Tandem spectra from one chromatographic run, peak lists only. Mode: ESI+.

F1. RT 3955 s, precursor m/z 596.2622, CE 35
564.2152 100
435.2164 44
489.1107 16
578.3179 15
577.4901 12
467.2902 11
521.2607 8
546.3887 6
579.0516 3
267.0327 3

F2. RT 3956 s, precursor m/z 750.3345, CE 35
603.3727 100
621.3198 10
475.4092 5
379.2029 4
732.4659 3

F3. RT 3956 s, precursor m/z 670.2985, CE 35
638.2795 100
491.2684 98
509.2401 76
523.2709 74
541.2244 56
639.4463 44
595.4033 43
492.2444 41
524.2908 31
510.2308 31

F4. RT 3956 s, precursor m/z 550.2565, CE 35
403.2303 100
532.3789 14
189.0280 13
421.2924 11
475.3148 9
243.2306 4
372.3909 4
531.7083 4
457.0997 3
318.2982 2

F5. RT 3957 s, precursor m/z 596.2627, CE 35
564.3937 100
435.3567 49
563.6860 21
578.3717 20
467.3701 18
489.2753 16
521.4404 11
577.3436 8
417.3350 5
552.4896 4

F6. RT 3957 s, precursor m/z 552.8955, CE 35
405.2999 100
534.3239 86
423.3906 61
487.8287 52
477.3824 42
535.2401 41
543.2529 21
488.8447 20
478.3496 18
404.0927 17

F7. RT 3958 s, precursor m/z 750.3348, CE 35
603.4018 100
621.3309 12
475.4132 6
379.2017 4
732.4026 3
276.2326 2

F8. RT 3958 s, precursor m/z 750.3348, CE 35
603.4092 100
604.4127 56
621.3504 16
622.4557 7
475.3436 7
379.2264 5
508.2248 4
733.3926 3
476.2968 3
732.4670 3

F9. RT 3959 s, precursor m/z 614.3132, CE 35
596.3289 100
582.3177 85
595.3400 78
564.3029 41
581.2719 28
467.1912 27
539.3525 24
577.1529 17
578.3963 15
552.2598 14

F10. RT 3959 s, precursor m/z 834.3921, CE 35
705.3832 100
706.5198 51
559.4399 9
330.2651 8
817.4257 7
688.4514 6
276.1304 4
816.5255 3
359.2360 2

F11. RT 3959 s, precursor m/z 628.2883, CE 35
596.2036 100
564.2427 38
597.2181 30
565.2579 16
611.4534 2
435.3530 2

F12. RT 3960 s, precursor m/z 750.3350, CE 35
603.4109 100
604.3877 35
621.3997 16
475.3779 7
379.2709 4
622.4583 3
276.2092 3
732.3731 3
733.3640 3
508.2394 3

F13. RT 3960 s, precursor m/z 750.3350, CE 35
604.4177 100
605.4265 64
603.5176 27
622.3753 13
623.3419 8
476.3644 5
475.4214 4
621.4160 4
734.4616 4
477.3831 3

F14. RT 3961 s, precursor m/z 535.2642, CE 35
452.3567 100
434.2883 91
517.3524 55
416.2609 20
518.3500 15
365.3610 11
183.9638 10
417.3715 9
499.3990 9
500.3643 6

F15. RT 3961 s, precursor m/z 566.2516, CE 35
548.3472 100
549.3278 62
419.2700 37
401.3009 24
420.2198 18
404.2621 17
437.2134 17
316.2076 15
473.2886 14
402.2847 14

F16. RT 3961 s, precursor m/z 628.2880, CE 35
596.2028 100
564.2443 41
597.2089 30
565.2576 15
610.6255 2
611.6033 2
467.1636 2

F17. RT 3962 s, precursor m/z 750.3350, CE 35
604.4364 100
605.3930 36
603.4770 24
622.3350 14
476.2825 6
623.4524 5
475.3157 4
733.4084 3
621.4129 3
734.3873 2

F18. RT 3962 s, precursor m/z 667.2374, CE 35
648.3481 100
649.4027 84
360.1157 68
592.3928 55
308.1958 47
586.5378 36
591.3589 30
650.6234 29
543.4547 21
431.8336 19

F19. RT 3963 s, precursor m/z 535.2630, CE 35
434.3484 100
452.3202 95
517.3530 63
518.3892 18
416.3767 16
516.6134 12
417.3647 10
365.2144 10
475.4265 10
499.3666 8

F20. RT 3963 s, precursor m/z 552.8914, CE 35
405.3661 100
534.3806 45
535.4450 35
423.3557 32
404.6723 27
543.5084 13
488.0853 12
403.3041 11
477.3373 11
406.4104 9

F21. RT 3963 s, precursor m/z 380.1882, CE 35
362.2342 100
361.2441 54
305.1970 40
352.1020 19
335.9082 18
333.9278 17
363.8479 14
241.2143 12
344.3331 12
306.3651 10

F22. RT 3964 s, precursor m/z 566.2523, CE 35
548.3499 100
419.2878 41
547.7348 25
404.2971 19
437.2769 19
401.3019 17
473.3364 17
271.0573 15
273.2576 10
491.3426 10

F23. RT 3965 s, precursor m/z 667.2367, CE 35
649.3080 100
504.9727 67
648.3559 48
591.1390 44
308.3177 40
594.7949 37
538.4462 36
622.4930 35
602.8080 34
323.2681 33

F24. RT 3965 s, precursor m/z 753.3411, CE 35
605.4449 100
606.3776 47
604.6450 37
623.3859 15
603.4317 9
477.3219 7
622.7394 6
735.3890 5
624.4160 5
734.4285 4

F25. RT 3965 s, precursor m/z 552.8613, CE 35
405.3059 100
534.3403 35
423.2141 25
535.4164 19
543.6677 17
404.3298 14
477.3365 13
478.9651 12
406.4651 9
488.4255 8

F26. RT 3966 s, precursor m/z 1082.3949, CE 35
920.4758 100
791.3474 56
953.3361 13
515.4387 5
403.1035 5
1064.4739 5
550.3209 4
644.3116 4
845.5309 3
626.3820 2

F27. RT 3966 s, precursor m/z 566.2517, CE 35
548.4371 100
419.2852 40
401.2471 26
404.1769 21
547.6947 17
271.2815 16
437.2828 15
473.3056 14
275.2628 12
272.2281 11

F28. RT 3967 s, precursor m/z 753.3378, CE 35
605.4656 100
606.3571 40
604.5980 31
623.3920 17
603.4728 11
477.3914 7
622.6561 5
734.4255 5
381.2560 4
735.4452 3

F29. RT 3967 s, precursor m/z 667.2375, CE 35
650.5771 100
539.3901 77
649.3774 60
361.3993 59
576.7723 49
521.2479 45
360.2562 45
636.5103 44
505.0472 41
506.1808 41

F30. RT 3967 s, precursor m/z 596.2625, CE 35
564.2582 100
435.2735 53
565.3322 47
467.1652 18
578.3185 18
436.2382 16
489.2953 14
579.3823 10
521.3616 8
229.0236 7

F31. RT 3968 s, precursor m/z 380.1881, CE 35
362.2539 100
361.2910 36
370.7704 22
334.2101 21
258.9867 19
241.0929 19
363.3267 18
321.2297 16
306.2521 14
344.2623 13

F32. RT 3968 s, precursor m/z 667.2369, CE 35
650.5523 100
521.3955 51
649.3168 48
603.7723 42
639.4199 40
556.7875 38
652.8086 37
360.3551 36
508.5723 32
233.1345 31

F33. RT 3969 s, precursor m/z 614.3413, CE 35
596.4257 100
595.6019 51
467.3993 47
564.4616 42
597.3055 35
581.3967 32
484.7183 21
454.3137 20
539.2231 20
370.3802 18

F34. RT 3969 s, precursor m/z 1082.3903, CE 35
920.4117 100
791.4552 34
953.3835 8
716.3952 6
533.3627 5
515.2451 4
644.4084 4
403.4261 3
952.7585 3
550.3302 2

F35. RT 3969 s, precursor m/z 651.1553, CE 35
271.1561 100
519.1920 57
632.2976 7
565.0941 6
475.3585 6
433.2231 5
633.1818 4
184.0786 4
521.4096 2
501.3489 2

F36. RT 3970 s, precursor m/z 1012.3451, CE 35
865.4242 100
883.4313 43
641.2748 13
994.2006 5
770.2521 5
538.1526 5
937.4863 3
334.1170 3
606.9780 2

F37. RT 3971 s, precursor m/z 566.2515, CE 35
548.3176 100
549.3342 56
419.2634 38
401.2791 23
404.2112 21
305.9744 19
437.1312 18
420.2509 14
324.1802 14
473.2391 13

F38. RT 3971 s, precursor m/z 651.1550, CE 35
271.0445 100
519.1639 62
633.4630 8
433.1821 6
632.4399 4
565.1734 3
184.1976 2
489.3015 2

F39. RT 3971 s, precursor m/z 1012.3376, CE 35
865.3821 100
883.3851 37
538.1290 8
641.2805 7
770.3047 6
409.0680 4
994.5299 4
475.4230 4
790.4377 3
334.0509 3

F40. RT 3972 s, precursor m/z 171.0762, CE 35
129.9151 100
88.9527 53
153.0086 42
128.9731 16
143.1274 15
111.0594 11
71.9416 8
125.0248 8
154.0039 6
156.0676 6

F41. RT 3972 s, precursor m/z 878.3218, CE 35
854.9006 100
860.5501 85
776.5581 50
803.0399 47
841.4333 42
853.6752 41
780.0231 37
486.4492 35
352.4059 33
702.8029 32

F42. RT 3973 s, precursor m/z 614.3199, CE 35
596.4976 100
595.4154 55
466.7140 39
471.4780 21
454.2040 21
470.3477 21
581.4245 21
465.2097 19
564.4643 17
539.2682 16

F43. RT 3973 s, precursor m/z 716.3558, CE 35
569.4267 100
587.4849 10
409.3909 4
698.6205 3
641.5046 3
697.8931 3
466.3523 2
551.1561 2

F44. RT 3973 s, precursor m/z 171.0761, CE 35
129.9990 100
88.9232 75
153.0305 58
142.9404 38
128.9944 15
125.0539 11
111.0186 11
156.1235 11
154.1430 9
112.9316 8

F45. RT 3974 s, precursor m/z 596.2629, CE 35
564.2550 100
435.2559 45
565.2842 43
578.3914 16
467.3725 15
436.3331 13
521.3104 12
489.2179 12
579.3254 10
229.1574 7

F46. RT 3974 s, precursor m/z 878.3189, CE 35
860.4156 100
712.8389 51
740.8187 34
818.6577 32
842.5876 30
730.8860 26
869.4636 22
833.8120 19
802.4717 17
623.3040 17

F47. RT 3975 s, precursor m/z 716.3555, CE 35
569.4164 100
587.4321 8
641.3784 8
698.3964 5
409.4091 4

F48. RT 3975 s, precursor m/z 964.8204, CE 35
947.5319 100
946.4219 56
928.5956 56
770.3642 53
916.5065 53
465.2875 46
875.2230 31
795.5557 30
786.4346 30
796.3576 28

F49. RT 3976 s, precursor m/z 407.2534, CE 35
389.1953 100
278.2802 67
241.1628 59
390.3610 43
223.0309 29
239.1357 20
267.0593 18
249.1300 17
375.2910 17
372.4275 15

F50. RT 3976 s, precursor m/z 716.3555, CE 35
569.4411 100
570.4282 54
587.4257 8
641.3518 4
409.4949 4
642.3826 4
588.4318 3
699.4825 3
698.4354 3
466.3639 2

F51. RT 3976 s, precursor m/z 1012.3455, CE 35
865.4216 100
866.4305 44
883.3167 37
884.3606 13
641.1265 11
538.2251 11
994.3235 6
475.2846 4
334.1944 4
770.3930 3

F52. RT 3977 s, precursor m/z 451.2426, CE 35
417.1736 100
305.2545 78
419.2866 56
291.1900 36
273.0814 26
401.3239 23
433.3371 22
304.3238 18
415.4022 12
274.0923 10

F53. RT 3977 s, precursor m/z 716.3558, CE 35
569.3948 100
570.4710 43
641.2740 6
409.3317 6
587.3834 6
642.5637 3
588.3860 3
410.3376 2
698.3984 2

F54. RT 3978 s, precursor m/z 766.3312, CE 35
619.3276 100
637.4410 17
475.3545 9
748.4391 6
747.7168 5
691.4824 4
601.2850 3
544.2705 3
395.1874 2
562.4537 2

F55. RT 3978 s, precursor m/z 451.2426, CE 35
305.1691 100
419.3204 70
418.3053 54
417.3264 44
434.3018 43
306.2076 39
420.2892 39
433.3251 35
291.1646 33
273.1128 30

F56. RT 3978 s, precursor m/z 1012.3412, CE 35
865.4658 100
866.5044 49
883.4120 40
884.5056 23
538.3071 10
641.3224 9
770.3873 5
475.3416 4
334.1375 4
995.4702 3

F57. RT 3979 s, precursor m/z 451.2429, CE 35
417.2215 100
305.1549 90
419.2243 64
291.1872 33
273.0743 32
401.2766 30
433.3052 27
162.1034 12
415.3615 11
274.1526 11

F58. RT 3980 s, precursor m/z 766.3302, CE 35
619.3557 100
637.4761 18
748.3891 9
475.3990 9
691.3400 4
636.7722 4
544.4225 4
601.3652 4
524.3066 2
395.0089 2

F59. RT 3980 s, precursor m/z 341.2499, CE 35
323.2725 100
135.1407 3
305.2557 3
147.0815 3
163.1122 3
149.1034 2
245.1466 2
109.0869 2
283.2341 2
231.2339 2

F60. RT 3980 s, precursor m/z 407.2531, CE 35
389.3225 100
278.2572 66
241.1809 61
390.4168 50
223.0263 25
249.1816 22
239.0534 16
372.3195 16
388.3662 15
224.1316 14

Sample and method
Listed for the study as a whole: Petroselinum crispum, blank sample
Instrument: LTQ-FT (Thermo Fisher Scientific)
Sample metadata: organism: Petroselinum crispum; treatment: cultivation shelf grown; tissue: root; cultivar: Paramount
Data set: LC-MS analysis of parsley
Accession: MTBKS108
